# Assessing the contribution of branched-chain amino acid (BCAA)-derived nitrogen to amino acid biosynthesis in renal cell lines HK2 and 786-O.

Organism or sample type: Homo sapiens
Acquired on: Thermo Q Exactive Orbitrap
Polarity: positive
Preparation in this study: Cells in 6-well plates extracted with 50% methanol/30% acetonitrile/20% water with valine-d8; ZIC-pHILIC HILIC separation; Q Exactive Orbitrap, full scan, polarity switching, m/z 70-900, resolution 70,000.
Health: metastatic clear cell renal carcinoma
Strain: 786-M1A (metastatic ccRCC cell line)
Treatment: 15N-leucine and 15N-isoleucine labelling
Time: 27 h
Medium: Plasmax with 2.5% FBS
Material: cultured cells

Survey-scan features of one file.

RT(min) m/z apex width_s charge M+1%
5.85 456.129 1.4e5 19 - -
5.85 260.127 9.6e4 20 - -
5.87 126.121 3.2e5 8 - -
5.87 126.142 3.0e5 19 - -
5.87 400.243 2.5e5 45 - -
5.87 256.165 2.1e5 100 - -
5.87 126.145 1.1e5 11 - -
5.87 236.148 9.7e4 9 - -
5.87 225.122 9.5e4 11 - -
5.89 261.120 1.0e6 150 1 16
5.89 98.984 6.9e5 31 - -
5.89 126.150 4.4e5 8 - -
5.89 213.093 2.9e5 28 - -
5.89 306.180 2.6e5 27 - -
5.89 193.094 2.5e5 41 - -
5.89 103.124 2.2e5 19 - -
5.89 193.133 2.1e5 5 - -
5.89 251.175 1.9e5 32 - -
5.89 126.098 1.8e5 18 - -
5.89 357.220 1.8e5 17 - -
5.89 298.096 1.8e5 20 - -
5.89 512.413 1.8e5 14 - -
5.89 264.158 1.7e5 90 - -
5.89 128.106 1.7e5 88 - -
5.89 198.112 1.5e5 47 - -
5.89 224.127 1.5e5 9 - -
5.89 155.046 1.4e5 55 - -
5.89 220.169 1.3e5 9 - -
5.89 508.345 1.2e5 15 - -
5.89 235.168 1.1e5 11 - -
5.89 337.223 1.1e5 19 - -
5.89 139.111 1.1e5 11 - -
5.89 154.086 1.0e5 11 - -
5.89 103.086 1.0e5 15 - -
5.89 98.096 9.1e4 13 - -
5.89 186.112 9.1e4 15 - -
5.89 109.076 8.5e4 13 - -
5.91 204.113 1.4e5 9 - -
5.93 100.112 1.1e6 87 - -
5.93 175.057 2.7e5 11 - -
5.93 283.164 1.3e5 37 - -
5.93 292.034 1.3e5 14 - -
5.93 212.081 1.1e5 5 - -
5.93 166.049 8.1e4 10 - -
5.95 82.945 9.9e4 5 - -
5.98 260.221 2.0e5 36 - -
5.98 240.170 1.7e5 39 - -
5.98 260.185 9.3e4 34 - -
6.00 111.117 1.1e6 35 - -
6.00 212.063 1.4e5 5 - -
6.00 109.065 1.2e5 18 - -
6.00 600.466 1.1e5 10 - -
6.00 171.089 8.8e4 11 - -
6.02 164.136 1.6e5 8 - -
6.02 223.096 1.5e5 93 - -
6.02 143.106 1.1e5 9 - -
6.02 212.127 1.1e5 5 - -
6.04 446.064 1.5e5 16 - -
6.04 192.074 1.5e5 17 - -
6.04 270.147 1.3e5 11 - -
6.06 614.481 1.5e5 29 - -
6.08 444.067 6.6e5 26 - -
6.08 80.948 2.3e5 19 - -
6.08 277.948 1.5e5 9 - -
6.10 355.205 2.7e5 16 - -
6.10 611.182 1.6e5 4 - -
6.10 249.184 8.9e4 10 - -
6.12 114.128 3.7e5 16 - -
6.14 180.159 2.3e5 277 - -
6.16 310.151 1.2e5 6 - -
6.18 506.345 2.1e5 7 - -
6.20 116.052 5.1e5 20 - -
6.20 158.094 5.0e5 26 - -
6.20 116.043 2.6e5 23 - -
6.20 117.032 1.3e5 10 - -
6.20 199.180 8.3e4 6 - -
6.23 117.076 9.1e5 25 - -
6.23 442.070 7.3e5 29 - -
6.23 116.091 5.8e5 15 - -
6.23 297.079 2.4e5 15 - -
6.23 139.049 2.3e5 10 - -
6.25 117.063 6.4e5 14 - -
6.25 119.078 3.2e5 25 - -
6.25 220.181 3.0e5 9 - -
6.25 82.052 2.3e5 20 - -
6.25 80.049 1.4e5 25 - -
6.27 253.115 8.0e5 19 - -
6.27 244.093 6.8e5 47 - -
6.27 468.388 3.4e5 13 - -
6.27 82.945 9.9e4 9 - -
6.27 272.024 9.3e4 10 - -
6.29 98.060 3.1e5 21 - -
6.29 498.279 2.2e5 14 - -
6.33 232.130 5.9e5 16 - -
6.33 328.153 5.1e5 28 - -
6.33 90.091 4.2e5 11 - -
6.33 108.080 2.5e5 13 - -
6.33 232.136 2.4e5 9 - -
6.33 195.044 1.4e5 13 - -
6.33 443.073 1.0e5 10 - -
6.33 355.037 1.0e5 26 - -
6.35 116.062 7.7e5 24 - -
6.35 222.169 3.1e5 9 - -
6.35 217.992 2.8e5 13 - -
6.35 161.031 1.4e5 19 - -
6.35 289.255 1.2e5 19 - -
6.37 333.055 2.4e5 18 - -
6.37 170.095 1.3e5 14 - -
6.37 439.381 8.5e4 21 - -
6.39 275.951 3.5e5 14 - -
6.39 214.098 3.3e5 34 - -
6.39 80.947 2.8e5 8 - -
6.39 87.044 1.8e5 38 - -
6.39 277.948 1.3e5 19 - -
6.41 116.106 1.0e6 10 - -
6.41 117.063 4.5e5 14 - -
6.41 251.174 1.3e5 20 - -
6.41 335.906 1.2e5 6 - -
6.41 193.094 1.1e5 14 - -
6.43 117.077 7.1e5 14 - -
6.43 98.984 6.3e5 13 - -
6.43 140.010 3.4e5 26 - -
6.43 279.158 3.3e5 35 - -
6.43 154.026 3.1e5 6 - -
6.43 212.082 2.4e5 16 - -
6.43 125.070 1.6e5 16 - -
6.43 260.221 1.3e5 25 - -
6.43 428.238 1.3e5 26 - -
6.43 344.032 1.2e5 21 - -
6.45 135.101 8.8e5 106 - -
6.45 240.170 2.3e5 5 - -
6.45 253.969 2.3e5 14 - -
6.45 234.133 1.8e5 15 - -
6.45 282.118 1.1e5 19 - -
6.45 198.112 8.1e4 11 - -
6.48 136.061 2.6e5 26 - -
6.48 172.096 2.4e5 16 - -
6.48 174.991 2.1e5 23 - -
6.48 316.283 2.0e5 26 - -
6.52 276.195 3.8e5 20 - -
6.52 142.122 2.2e5 36 - -
6.52 123.055 2.2e5 29 - -
6.52 125.090 1.9e5 30 - -
6.52 89.059 1.6e5 23 - -
6.52 212.126 1.5e5 20 - -
6.52 264.158 1.2e5 15 - -
6.54 98.984 5.7e5 11 - -
6.54 130.086 2.5e5 28 - -
6.54 151.032 1.4e5 11 - -
6.54 114.066 1.4e5 8 - -
6.56 212.084 3.1e5 29 - -
6.56 205.096 2.4e5 13 - -
6.56 158.081 1.9e5 15 - -
6.56 262.143 1.7e5 14 - -
6.56 89.071 1.6e5 38 - -
6.56 239.148 1.5e5 33 - -
6.56 106.086 1.5e5 9 - -
6.56 105.074 1.4e5 13 - -
6.56 209.986 1.3e5 8 - -
6.58 256.164 2.2e5 9 - -
6.58 320.242 1.8e5 28 - -
6.58 128.070 1.7e5 15 - -
6.58 193.133 1.5e5 26 - -
6.58 257.148 1.4e5 16 - -
6.58 256.820 1.3e5 9 - -
6.58 364.341 1.2e5 5 - -
6.60 113.107 5.8e5 18 - -
6.60 212.086 2.5e5 25 - -
6.60 202.180 1.7e5 23 - -
6.60 540.445 1.4e5 18 - -
6.60 314.778 1.3e5 10 - -
6.60 502.014 1.2e5 25 - -
6.60 164.929 1.0e5 5 - -
6.62 212.105 2.7e5 21 - -
6.62 116.143 2.7e5 15 - -
6.62 80.131 2.6e5 10 - -
6.62 206.102 2.0e5 19 - -
6.62 215.093 1.5e5 19 - -
6.62 284.098 1.4e5 16 - -
6.62 229.154 1.3e5 21 - -
6.62 185.128 1.2e5 28 - -
6.62 383.216 1.1e5 13 - -
6.62 388.226 1.1e5 15 - -
6.62 127.139 9.1e4 6 - -
6.64 194.117 2.5e5 34 - -
6.64 101.059 1.9e5 9 - -
6.64 108.080 1.7e5 9 - -
6.64 242.157 1.0e5 16 - -
6.64 254.993 9.9e4 15 - -
6.64 199.180 9.7e4 9 - -
6.64 392.286 9.4e4 10 - -
6.64 316.775 8.5e4 20 - -
6.66 101.071 9.1e5 14 - -
6.66 280.164 1.6e5 18 - -
6.66 204.086 1.4e5 20 - -
6.66 400.243 1.2e5 26 - -
6.66 614.481 1.2e5 6 - -
6.66 275.257 1.2e5 14 - -
6.66 612.180 1.1e5 6 - -
6.66 155.046 1.1e5 9 - -
